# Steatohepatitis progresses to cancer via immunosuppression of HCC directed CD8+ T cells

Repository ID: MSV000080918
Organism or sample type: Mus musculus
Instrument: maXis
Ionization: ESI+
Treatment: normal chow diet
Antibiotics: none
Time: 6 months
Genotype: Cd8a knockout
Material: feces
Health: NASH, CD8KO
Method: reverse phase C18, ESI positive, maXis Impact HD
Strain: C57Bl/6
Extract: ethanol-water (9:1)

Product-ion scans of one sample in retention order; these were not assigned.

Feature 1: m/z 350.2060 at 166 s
- big peaks (>50%): 202.1084; 248.1388; 350.2053
- mid-size peaks (15-50%): 84.0769; 86.0950; 99.0422; 120.0813; 123.1163; 216.1226; 217.0961; 234.1250; 243.1488; 249.1430; 250.1568; 251.1545; 259.1457; 266.1490; 303.1269; 305.1426; 330.1299; 348.1553; 348.1966
- small peaks (<15%): 145.0525; 193.1035; 257.1245; 291.0854; 297.1163; 330.2106

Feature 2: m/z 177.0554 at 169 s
- big peaks (>50%): 177.0569
- small peaks (<15%): 97.9887; 116.0043; 116.9901; 117.0404; 118.0346; 121.0674; 123.0447; 134.0400; 139.0202; 145.0299; 146.0280; 146.1015; 149.0153; 150.0656; 154.0482; 160.0954; 164.1380; 167.0258

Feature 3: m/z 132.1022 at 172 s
- big peaks (>50%): 86.0959; 132.1009
- small peaks (<15%): 84.9586; 87.0997; 113.9657

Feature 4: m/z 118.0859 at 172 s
- big peaks (>50%): 118.0860
- small peaks (<15%): 91.0537

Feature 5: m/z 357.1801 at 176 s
- big peaks (>50%): 84.0802; 86.0977; 116.0707; 120.0806; 131.0794; 168.0648; 173.0609; 209.1255; 215.1225; 265.1351; 319.1961; 355.1917; 355.2600
- mid-size peaks (15-50%): 87.1001; 91.0568; 93.0683; 177.0905; 178.1721; 219.1361; 224.1247; 236.0949; 236.1283; 243.1453; 270.2240; 324.0831; 325.1412; 355.1028; 355.1329

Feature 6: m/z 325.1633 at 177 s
- big peaks (>50%): 263.1602; 323.1958; 325.1619
- mid-size peaks (15-50%): 120.0824; 145.0477; 145.0695; 154.0208; 163.0583; 164.0403; 177.1143; 255.0714; 256.1131; 261.1715; 282.1525; 288.1256; 307.1562; 308.1479; 323.1465
- small peaks (<15%): 84.0797; 138.0609; 164.0702; 193.0744; 232.1205; 257.1550; 264.1612; 267.1747; 281.1425; 307.2006

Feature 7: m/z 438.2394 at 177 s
- big peaks (>50%): 436.2247; 438.2346
- mid-size peaks (15-50%): 147.0434; 204.1011; 291.0685; 292.2026
- small peaks (<15%): 116.0736; 119.0477; 130.0856; 133.1089; 146.0361; 159.0815; 201.0982; 205.1101; 241.1539; 245.1323; 272.1487; 274.1877; 275.1712; 293.1009; 293.2128; 348.1236; 378.1954; 392.1540; 397.8748; 422.1584; 431.4968; 436.1650

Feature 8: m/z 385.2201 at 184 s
- big peaks (>50%): 385.2232
- mid-size peaks (15-50%): 86.0956; 183.1214; 194.0537; 313.1946; 365.1975; 367.1781; 375.2231; 383.1120; 383.2064
- small peaks (<15%): 110.0682; 120.0809; 154.0195; 156.0810; 159.0838; 188.0757; 225.1057; 239.1380; 245.7860; 257.1246; 271.1530; 285.1278; 330.1721; 338.1239; 374.7000; 380.8819; 383.1598; 383.2478

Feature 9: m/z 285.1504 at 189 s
- big peaks (>50%): 184.1130
- mid-size peaks (15-50%): 88.0374; 88.0845; 121.0625; 133.0677; 138.0235; 147.0807; 156.0779; 185.1198; 191.1444; 200.1167; 212.0676; 225.0902; 237.1601; 239.1157; 240.0835; 240.1163; 242.1804; 250.1403; 255.0809; 258.1035; 270.1880; 283.2215
- small peaks (<15%): 177.0897; 186.0586; 203.1114; 233.1607; 271.1898

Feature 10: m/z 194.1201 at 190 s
- big peaks (>50%): 194.1185
- mid-size peaks (15-50%): 99.0294; 135.0406; 149.9422; 159.0958
- small peaks (<15%): 85.0271; 89.0554; 133.0153; 164.9839; 179.0278

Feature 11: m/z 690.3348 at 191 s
- big peaks (>50%): 213.1219
- mid-size peaks (15-50%): 86.0947; 116.0699; 169.1043; 177.0568; 189.0837; 201.1275; 207.0699; 214.1319; 230.0807; 301.1282; 307.1106; 329.1214; 344.1677; 460.7189; 475.6789; 478.2217; 514.2515; 529.1914; 575.2329; 588.9807; 658.0402; 687.3077; 687.3621; 688.2870; 688.3303; 688.3593; 688.3992

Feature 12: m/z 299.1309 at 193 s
- big peaks (>50%): 86.0943; 133.0655; 281.1170; 282.1187
- mid-size peaks (15-50%): 107.0486; 116.0698; 123.0429; 131.0519; 133.0939; 145.0641; 168.0784; 179.0712; 183.0984; 194.0721; 199.1236; 235.1186; 239.1108; 255.1114; 265.8093; 270.1119; 271.1180; 281.1897; 288.0949; 291.7284; 297.0802; 299.1272
- small peaks (<15%): 130.0679; 188.0871

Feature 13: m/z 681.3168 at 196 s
- big peaks (>50%): 496.2473; 540.2360; 591.2813; 635.2736
- mid-size peaks (15-50%): 171.1142; 208.1008; 216.1034; 237.1147; 239.1168; 274.1584; 287.1378; 305.1501; 306.1544; 327.1321; 347.1920; 350.1768; 355.1661; 370.1284; 378.1830; 381.1510; 427.2425; 450.2017; 497.2451; 541.2360; 592.2770; 636.2787; 679.2557; 679.2933

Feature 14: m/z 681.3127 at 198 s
- big peaks (>50%): 496.2455; 540.2349
- mid-size peaks (15-50%): 84.0797; 86.0954; 137.0578; 177.0551; 305.1455; 327.1352; 355.1750; 444.1539; 451.1975; 489.6946; 495.1793; 497.2520; 541.2365; 562.2707; 591.2662; 591.3049; 635.2826; 636.2725; 637.2769; 678.2652; 678.3067; 678.3719; 679.2901; 679.3834
- small peaks (<15%): 303.1772; 542.2492

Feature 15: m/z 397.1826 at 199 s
- big peaks (>50%): 234.1497
- mid-size peaks (15-50%): 283.0641; 365.1651
- small peaks (<15%): 86.0951; 116.0723; 147.1111; 148.0765; 151.0941; 156.0752; 202.1094; 228.0339; 235.1524; 252.0956; 252.1140; 262.1638; 280.1278; 284.1701; 354.7217; 357.1436; 361.1775; 368.8380; 381.1853; 387.2027; 388.2446; 389.4597; 395.1224; 395.2159; 395.2968

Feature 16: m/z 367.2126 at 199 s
- big peaks (>50%): 152.0567; 319.1464; 365.1607; 365.2239
- mid-size peaks (15-50%): 83.0443; 84.0768; 117.0668; 148.0738; 161.0982; 173.0998; 189.1623; 255.1643; 258.1220; 263.2146; 277.0667; 279.1035; 280.1494; 289.1543; 306.0772; 313.1874; 333.2911; 345.1340; 348.2114; 350.2386; 351.2194; 356.1577; 357.1380; 365.1313

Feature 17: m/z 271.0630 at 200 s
- big peaks (>50%): 271.0605
- small peaks (<15%): 84.0798; 88.0365; 115.0416; 125.1054; 138.0574; 151.1146; 153.0198; 154.0653; 168.0741; 172.0809; 177.0072; 177.1132; 181.0600; 183.0890; 187.1459; 197.0570; 209.1200; 215.0932; 220.9070; 224.0804; 228.0999; 229.0374; 252.1614; 253.1380; 255.1170; 269.1387; 269.1660

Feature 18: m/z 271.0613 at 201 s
- big peaks (>50%): 271.0612
- mid-size peaks (15-50%): 269.1360
- small peaks (<15%): 93.0520; 95.9932; 123.0518; 127.1390; 128.0599; 129.0697; 130.0861; 143.0899; 145.0460; 165.0194; 166.0665; 168.0720; 183.1001; 197.1344; 203.0612; 221.0995; 227.1216; 228.1440; 230.1213; 231.1388; 241.0992; 241.1296; 248.1064; 253.1706; 255.2034; 256.0496

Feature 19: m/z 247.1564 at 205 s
- big peaks (>50%): 229.1438
- mid-size peaks (15-50%): 111.0537; 147.1164; 203.9758; 205.1310; 209.1055; 211.1356; 225.0903; 225.1716
- small peaks (<15%): 105.0410; 111.0959; 113.0531; 123.0760; 124.0875; 137.0602; 156.9836; 161.0784; 167.0376; 171.0779; 172.0264; 175.1108; 188.0760; 193.1276; 196.0914; 213.1484; 224.1035; 226.0481; 236.0998

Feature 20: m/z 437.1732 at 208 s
- big peaks (>50%): 378.0981; 437.1692
- mid-size peaks (15-50%): 420.1396; 421.1401; 435.1914; 435.2667
- small peaks (<15%): 114.0668; 128.0647; 145.1024; 156.0773; 169.0946; 195.1192; 199.1508; 249.1238; 257.1134; 259.0915; 286.1675; 291.0667; 297.3724; 349.0721; 350.0840; 359.0040; 379.1026; 408.1997; 420.1019; 431.4657; 432.1774; 435.1065

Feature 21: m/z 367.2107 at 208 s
- big peaks (>50%): 367.2097
- mid-size peaks (15-50%): 81.0670; 83.0852; 120.0049; 121.1071; 144.0588; 153.1730; 159.1239; 170.1133; 193.1177; 199.1167; 211.1124; 238.1053; 239.0639; 239.1873; 249.1547; 250.1642; 275.1727; 285.1778; 301.6834; 310.1718; 313.6648; 328.1333; 331.1993; 348.2224; 349.2001; 365.1848; 365.2267

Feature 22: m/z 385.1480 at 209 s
- big peaks (>50%): 385.1473
- mid-size peaks (15-50%): 383.1940; 383.2575
- small peaks (<15%): 84.0482; 84.0798; 113.0600; 127.0352; 132.0819; 147.0494; 169.1068; 198.0941; 209.0985; 225.1463; 233.9696; 258.1266; 271.2075; 283.1092; 283.1310; 287.1693; 289.1010; 316.6960; 339.1469; 346.0994; 349.2086; 360.1699; 370.1903; 377.1665; 382.7386

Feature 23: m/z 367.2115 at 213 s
- big peaks (>50%): 367.2116
- mid-size peaks (15-50%): 147.0802; 182.0855
- small peaks (<15%): 86.0944; 144.0669; 168.1093; 193.9112; 194.1169; 195.0809; 210.1552; 234.0688; 251.1440; 254.1912; 259.1252; 265.2142; 267.1053; 287.1582; 303.1647; 304.3579; 305.2014; 331.1835; 345.1443; 349.2207; 356.7024; 358.7104; 365.1039; 365.1495; 365.2173

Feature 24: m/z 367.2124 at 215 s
- big peaks (>50%): 367.2079
- mid-size peaks (15-50%): 84.0809; 107.0491; 193.1258; 194.1062; 329.1788; 351.2155; 353.1150; 365.1364; 365.1952
- small peaks (<15%): 95.0814; 129.0728; 130.0492; 133.1042; 141.0346; 168.0683; 177.0961; 182.1078; 260.0707; 261.1407; 265.1800; 269.1746; 275.1292; 279.0745; 282.0499; 347.2211; 348.1810; 349.2065

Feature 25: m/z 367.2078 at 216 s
- big peaks (>50%): 367.2090
- mid-size peaks (15-50%): 225.1622; 365.1579; 365.2115; 365.2448
- small peaks (<15%): 114.0641; 125.0953; 128.0607; 151.0860; 161.0985; 161.1360; 167.0122; 181.1365; 193.1245; 221.1817; 255.0752; 276.0716; 287.1681; 294.0813; 297.1415; 314.1887; 320.1395; 331.2805; 338.2002; 348.1692; 349.2125; 351.1450; 360.1812

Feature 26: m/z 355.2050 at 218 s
- big peaks (>50%): 239.1185
- mid-size peaks (15-50%): 137.0602; 177.0596; 211.0918; 340.1801; 353.1555; 353.2358
- small peaks (<15%): 107.0853; 130.0844; 158.0765; 163.0795; 167.0907; 169.0995; 172.1146; 195.1364; 213.1067; 215.1779; 216.1208; 223.1246; 281.0789; 305.1120; 329.1312; 335.2029; 338.2032; 339.1262; 339.2058; 348.8722; 353.0353

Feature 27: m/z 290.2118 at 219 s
- big peaks (>50%): 290.2078
- mid-size peaks (15-50%): 112.0704; 151.0533; 156.0786; 252.1700; 255.0892; 271.2058; 273.1883; 281.1977; 288.1937; 288.2306
- small peaks (<15%): 88.0374; 116.0008; 120.0778; 144.1058; 190.1585; 195.1353; 221.0907; 225.0771; 227.1438; 242.1879; 245.1603; 267.0659; 269.1501; 272.1627; 278.1125; 279.1381; 280.1308

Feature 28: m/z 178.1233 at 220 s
- big peaks (>50%): 178.1209
- small peaks (<15%): 91.0528; 108.0464; 112.0288; 119.0507; 130.9990; 137.0973; 146.0824; 149.0090; 151.0164; 161.0005

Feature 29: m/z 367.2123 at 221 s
- big peaks (>50%): 365.1981; 367.2100
- mid-size peaks (15-50%): 127.0748; 199.1560; 252.1154; 283.1783; 339.2230; 347.1838; 351.0913; 352.2502; 365.1491
- small peaks (<15%): 88.0403; 110.0596; 120.0864; 123.0777; 123.1108; 127.0567; 131.0684; 191.0350; 193.0149; 201.1399; 236.9838; 241.1952; 243.1040; 275.1613; 304.2111; 324.2543; 349.2005

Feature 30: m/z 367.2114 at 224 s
- big peaks (>50%): 367.2066
- mid-size peaks (15-50%): 273.2001; 365.2406; 365.2778
- small peaks (<15%): 108.0796; 124.0844; 133.1031; 137.0501; 145.1067; 177.1328; 180.1149; 183.1198; 198.0943; 199.1190; 207.1331; 210.8484; 247.0972; 290.0694; 302.1361; 304.0843; 331.1769; 342.6862; 348.2036; 349.2010; 352.1507; 365.1557; 365.2039; 365.6563

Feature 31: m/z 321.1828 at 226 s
- big peaks (>50%): 126.0898; 148.0784; 150.0919; 166.0884; 168.1028; 194.0845; 196.0969; 303.1697; 321.1853
- mid-size peaks (15-50%): 108.0795; 124.0740; 130.0606; 134.0609; 136.0777; 149.0810; 169.1041; 178.0842; 195.0852; 197.0973; 235.1471; 264.0521; 273.1681; 293.1856; 301.1556; 302.1492; 304.1689; 313.1541; 319.1703

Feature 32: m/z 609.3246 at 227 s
- big peaks (>50%): 359.1598; 591.3182; 609.3320
- mid-size peaks (15-50%): 129.1036; 358.1513; 466.2344; 467.2413; 468.2469; 485.2477; 607.3094
- small peaks (<15%): 130.0851; 263.1409; 271.1442; 299.1479; 301.1619; 323.1619; 344.1674; 447.1889; 465.2230; 469.2492; 482.2288; 589.3052; 592.3202; 601.9589; 605.3348; 606.2228; 606.2910; 607.2350

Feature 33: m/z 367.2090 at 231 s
- big peaks (>50%): 367.2111
- mid-size peaks (15-50%): 123.1166; 253.1396; 365.2447; 365.2693
- small peaks (<15%): 147.1186; 148.1303; 152.0921; 159.1008; 161.0533; 175.1240; 213.1111; 215.1228; 246.1810; 268.1073; 278.1017; 279.1721; 282.1374; 283.8856; 289.1926; 306.0813; 333.2085; 347.1855; 348.1846; 349.1794; 351.2144; 365.1461; 365.3399

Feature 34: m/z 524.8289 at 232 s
- big peaks (>50%): 89.0591; 133.0862; 221.1394
- mid-size peaks (15-50%): 87.0431; 155.0998; 177.1126; 178.1143; 254.1416; 269.0888; 516.2587; 516.8195; 522.2689; 523.2223; 523.2801; 524.8295
- small peaks (<15%): 116.0678; 185.1124; 203.1148; 210.1242; 232.1383; 316.1122; 339.0977; 428.7807; 445.1985; 452.1663; 507.4962; 522.3361; 523.1768

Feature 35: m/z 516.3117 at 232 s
- big peaks (>50%): 89.0594; 133.0861; 177.1126; 516.3192
- mid-size peaks (15-50%): 155.1019; 221.1401; 243.1496; 309.2054; 499.2393; 501.2957; 502.2980; 505.2829; 514.2452; 514.3098
- small peaks (<15%): 80.0489; 90.0608; 128.1061; 129.1023; 185.1321; 190.1138; 195.1170; 209.1237; 231.1390; 287.1884; 327.0934; 442.2205; 444.2556; 513.2419

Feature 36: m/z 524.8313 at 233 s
- big peaks (>50%): 89.0589; 133.0853
- mid-size peaks (15-50%): 87.0420; 116.0734; 120.0804; 129.1009; 131.0702; 133.0607; 177.1131; 221.1430; 230.1089; 243.1561; 516.3190; 522.2529; 523.3295; 524.8292
- small peaks (<15%): 86.0970; 185.0996; 188.1050; 222.1434; 254.1393; 265.1673; 309.1975; 353.2150; 369.1889; 469.2117; 505.3024; 522.2844

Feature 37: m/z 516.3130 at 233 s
- big peaks (>50%): 89.0572; 177.1147; 243.1516; 480.2779
- mid-size peaks (15-50%): 121.1020; 126.0209; 130.0905; 133.0795; 155.1025; 189.0989; 199.1265; 199.1512; 232.0911; 265.1760; 287.1773; 319.2446; 337.2575; 462.2660; 481.2494; 481.2877; 483.2807; 498.2833; 498.3208; 513.2891; 513.3520; 514.1297; 514.2690; 514.3572

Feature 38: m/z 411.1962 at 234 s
- big peaks (>50%): 177.0570; 411.1946
- mid-size peaks (15-50%): 124.0809; 147.0455; 182.1122; 197.1338; 235.1421; 245.0723; 340.1894; 356.2705; 391.2554; 393.2833; 409.2267; 409.2757
- small peaks (<15%): 145.0266; 154.0870; 172.1008; 177.0973; 178.0583; 225.1419; 237.0779; 288.1902; 337.2207; 345.1064; 357.2624; 363.1886; 393.1868; 396.1951

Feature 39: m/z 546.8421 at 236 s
- big peaks (>50%): 89.0583; 133.0860; 177.1120; 546.8420
- mid-size peaks (15-50%): 90.0624; 166.0943; 178.1185; 208.1363; 221.1381; 538.3299; 544.2980; 545.2309
- small peaks (<15%): 87.0424; 117.0911; 144.0774; 229.1549; 230.1510; 232.1297; 236.1539; 241.1445; 265.1588; 276.1586; 287.1812; 309.1935; 494.2967; 502.7210; 534.2914; 538.8301

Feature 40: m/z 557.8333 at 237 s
- big peaks (>50%): 89.0585; 133.0855; 546.8429; 549.3210; 555.3521; 557.8284
- mid-size peaks (15-50%): 144.0789; 177.1143; 210.1178; 298.1727; 547.3435; 550.3188; 555.8575
- small peaks (<15%): 102.0674; 117.0889; 120.0794; 166.0908; 199.1322; 221.1358; 254.1453; 295.6928; 309.1892; 364.2114; 505.7834; 538.3347; 549.2463; 549.8171; 556.2670

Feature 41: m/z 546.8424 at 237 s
- big peaks (>50%): 89.0597; 133.0865; 177.1137
- mid-size peaks (15-50%): 144.0776; 147.1189; 188.1086; 221.1369; 243.1558; 430.2745; 538.3231; 538.8346; 544.3216; 545.1921; 545.2981
- small peaks (<15%): 87.0416; 120.0796; 152.0624; 176.1068; 213.1232; 239.1493; 265.1681; 288.7164; 297.1735; 401.2443; 407.1938; 491.8514; 494.2892; 544.2448

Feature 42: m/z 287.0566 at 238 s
- big peaks (>50%): 287.0567
- small peaks (<15%): 84.0805; 93.0679; 121.0787; 131.0097; 132.0813; 137.0493; 137.0692; 151.1098; 152.1251; 178.0773; 179.0304; 188.1400; 211.0219; 214.0592; 220.0086; 231.0946; 239.2416; 240.0811; 253.2556; 269.0464; 270.1910; 274.1314; 280.1985; 285.0439; 285.0780; 285.1224; 285.1511

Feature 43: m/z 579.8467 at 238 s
- big peaks (>50%): 133.0859; 568.8527; 571.3361; 577.3668; 579.8456
- mid-size peaks (15-50%): 89.0576; 177.1121; 221.1380; 569.3557; 571.8275; 577.8698
- small peaks (<15%): 86.0969; 87.0430; 131.0693; 134.0915; 144.0773; 188.1025; 265.1688; 276.1580; 317.7070; 384.2427; 560.8409; 568.7688; 569.8553; 572.3316; 578.2864; 578.3177

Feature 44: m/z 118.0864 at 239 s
- big peaks (>50%): 118.0850
- small peaks (<15%): 115.0827

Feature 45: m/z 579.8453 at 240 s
- big peaks (>50%): 89.0589; 133.0867; 568.8567; 579.8436
- mid-size peaks (15-50%): 177.1132; 221.1394; 265.1673; 560.3470; 569.3523; 571.3320; 571.8310; 577.3666; 577.8682
- small peaks (<15%): 120.0791; 144.0782; 155.1032; 166.0917; 178.1173; 188.1067; 210.1187; 232.1329; 254.1499; 435.2184; 569.2637; 569.8617; 576.8484; 577.3025; 578.2919

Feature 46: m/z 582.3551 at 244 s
- big peaks (>50%): 89.0587; 133.0863; 177.1142
- mid-size peaks (15-50%): 124.0826; 155.0992; 221.1428; 243.1530; 579.3098
- small peaks (<15%): 86.0923; 146.0924; 169.0506; 208.1319; 229.1264; 239.1530; 265.1703; 271.2035; 287.1783; 306.2076; 309.2046; 343.1677; 353.2181; 371.2290; 452.2130; 477.8775; 527.9700; 547.3345; 579.8386; 580.3433

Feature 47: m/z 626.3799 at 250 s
- big peaks (>50%): 89.0586; 133.0865
- mid-size peaks (15-50%): 102.0681; 177.1112; 199.1300; 221.1382; 243.1545; 265.1647; 623.8690; 626.3768
- small peaks (<15%): 120.0861; 124.0815; 131.0690; 155.0972; 178.1113; 185.1312; 216.1392; 227.1770; 283.1852; 287.1809; 298.2130; 301.1481; 309.1908; 311.2080; 524.9088; 615.8599; 624.2958; 624.3870

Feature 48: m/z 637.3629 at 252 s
- big peaks (>50%): 466.2362; 467.2385; 591.3173; 637.3618
- mid-size peaks (15-50%): 89.0601; 133.0860; 343.1684; 344.1723; 468.2461; 592.3199; 634.8931; 635.4015
- small peaks (<15%): 155.0970; 162.0583; 177.1161; 272.1523; 283.1518; 285.1609; 301.1555; 335.1954; 348.2112; 394.2175; 438.2067; 469.2471; 512.2006; 590.2990; 634.2804; 635.8176

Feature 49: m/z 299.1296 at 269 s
- big peaks (>50%): 107.0494; 133.0648
- mid-size peaks (15-50%): 120.0830; 132.0040; 159.0795; 263.1115; 264.1113; 281.1121; 284.0338; 297.2796
- small peaks (<15%): 117.0674; 134.0641; 141.0696; 145.0723; 152.1469; 185.0544; 200.0466; 218.0664; 219.2141; 233.9719; 237.0904; 243.0764; 262.1799; 279.1706; 282.1303; 286.1685; 292.1855; 297.1018

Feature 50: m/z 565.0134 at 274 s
- big peaks (>50%): 89.0586; 133.0859; 177.1128
- mid-size peaks (15-50%): 87.0431; 102.0661; 124.0804; 155.1002; 199.1275; 221.1406; 243.1541; 265.1652
- small peaks (<15%): 80.0533; 90.0621; 111.0734; 113.0579; 131.0696; 134.0885; 144.0754; 146.0936; 168.1080; 175.0968; 200.1287; 219.1212; 222.1457; 254.1465; 283.1816; 327.2070; 563.3391

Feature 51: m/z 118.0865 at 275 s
- big peaks (>50%): 118.0865
- small peaks (<15%): 95.9819
